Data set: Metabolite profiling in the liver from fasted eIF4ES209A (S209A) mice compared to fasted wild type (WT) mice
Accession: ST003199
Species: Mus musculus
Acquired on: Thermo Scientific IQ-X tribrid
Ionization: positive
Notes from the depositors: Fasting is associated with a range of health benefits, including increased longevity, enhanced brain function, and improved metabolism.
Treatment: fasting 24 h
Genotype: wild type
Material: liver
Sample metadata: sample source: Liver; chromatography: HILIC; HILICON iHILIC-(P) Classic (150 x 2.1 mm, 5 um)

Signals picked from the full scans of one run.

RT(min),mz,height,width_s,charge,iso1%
7.49,251.070,1.1e6,7,-,-
7.51,110.027,1.1e7,7,1,2
7.51,129.066,5.5e6,6,1,5
7.51,666.133,3.6e6,7,1,23
7.51,397.095,1.3e6,7,1,12
7.51,92.017,8.7e5,7,-,-
7.51,204.087,8.4e5,6,-,-
7.51,111.055,8.3e5,12,1,5
7.51,186.076,5.7e5,7,-,-
7.54,288.075,3.3e7,9,1,8
7.54,575.143,2.9e6,7,1,20
7.54,168.033,6.5e5,9,-,-
7.56,922.206,6.2e5,6,1,34
7.58,635.139,2.3e6,7,1,23
7.58,434.145,1.3e6,7,1,16
7.58,982.201,6.6e5,7,1,34
7.61,348.071,6.1e7,10,1,11
7.63,147.076,1.4e8,12,1,0
7.63,130.050,7.4e7,12,1,5
7.63,148.080,8.1e6,10,1,11
7.63,84.044,7.9e6,15,1,4
7.63,695.134,4.5e6,7,1,27
7.63,101.071,2.7e6,10,1,5
7.63,595.159,6.6e5,9,1,23
7.66,261.145,3.3e7,9,1,11
7.66,655.155,1.3e6,7,1,26
7.66,133.061,1.3e6,10,1,5
7.68,308.091,6.4e7,12,1,10
7.68,615.175,9.3e5,7,1,25
7.70,189.124,1.7e6,10,1,9
7.70,146.093,1.4e6,9,1,8
7.70,179.049,1.4e6,9,1,6
7.75,73.790,7.0e5,4,-,-
7.75,198.089,6.1e5,9,-,-
7.75,971.200,5.9e5,7,1,38
7.78,148.061,8.1e7,7,1,6
7.78,664.117,4.7e7,6,1,25
7.78,102.055,4.3e6,7,1,5
7.78,266.056,1.4e6,6,1,9
7.78,73.791,1.1e6,7,-,-
7.78,190.071,9.2e5,7,-,-
7.78,190.119,7.2e5,7,-,-
7.80,123.055,1.5e7,15,1,6
7.80,90.055,1.5e7,9,1,3
7.80,194.058,2.8e6,9,1,6
7.80,116.107,8.5e5,4,-,-
7.80,86.060,7.0e5,6,1,6
7.85,104.071,6.1e6,10,1,4
7.85,87.044,1.6e6,10,1,4
7.85,168.044,1.4e6,9,-,-
7.88,176.103,3.0e6,9,1,5
7.88,220.082,7.0e5,13,1,9
7.90,116.107,1.8e6,9,1,6
7.93,156.077,3.3e7,9,1,6
7.93,212.095,2.1e7,16,1,6
7.93,106.050,2.6e6,9,1,3
7.93,110.071,2.6e6,9,1,5
7.93,118.086,1.7e6,7,1,4
7.93,76.039,1.2e6,7,-,-
7.93,194.085,5.7e5,15,1,7
7.95,222.080,2.0e7,7,1,8
7.95,152.049,5.6e6,7,1,3
7.95,205.053,2.4e6,7,-,-
7.95,433.168,1.2e6,6,1,17
7.95,145.050,9.6e5,7,-,-
7.98,470.145,1.4e6,7,1,18
8.00,134.045,4.6e6,9,1,4
8.00,245.113,1.0e6,11,1,12
8.00,88.039,5.9e5,9,-,-
8.03,162.076,2.5e7,9,1,6
8.03,216.063,6.3e6,9,1,4
8.03,118.061,5.1e6,9,1,3
8.03,144.066,3.3e6,9,1,6
8.03,116.071,1.4e6,9,1,4
8.03,198.053,1.1e6,9,1,5
8.03,310.114,7.7e5,9,1,11
8.03,98.060,6.9e5,9,1,6
8.05,768.123,5.1e6,9,1,26
8.05,184.066,6.0e5,6,-,-
8.05,275.053,5.8e5,8,-,-
8.08,184.073,7.2e7,12,1,5
8.08,367.140,2.5e6,8,1,10
8.08,143.118,1.5e6,12,1,9
8.08,126.091,6.5e5,12,1,8
8.13,252.108,7.3e5,11,1,11
8.13,306.130,6.0e5,9,1,10
8.15,202.071,3.1e6,8,1,7
8.18,425.045,1.0e6,11,1,14
8.18,184.062,7.1e5,11,1,9
8.20,176.103,1.1e7,9,1,6
8.20,159.077,4.8e6,9,1,5
8.23,130.050,1.5e6,27,-,-
8.25,173.021,9.1e6,9,1,3
8.25,98.984,2.8e6,9,-,-
8.25,345.035,1.3e6,6,1,6
8.28,205.082,9.3e6,9,1,7
8.28,231.098,1.4e6,11,1,10
8.28,218.150,6.6e5,11,1,10
8.28,457.169,5.8e5,9,1,20
8.30,333.141,5.9e6,7,1,12
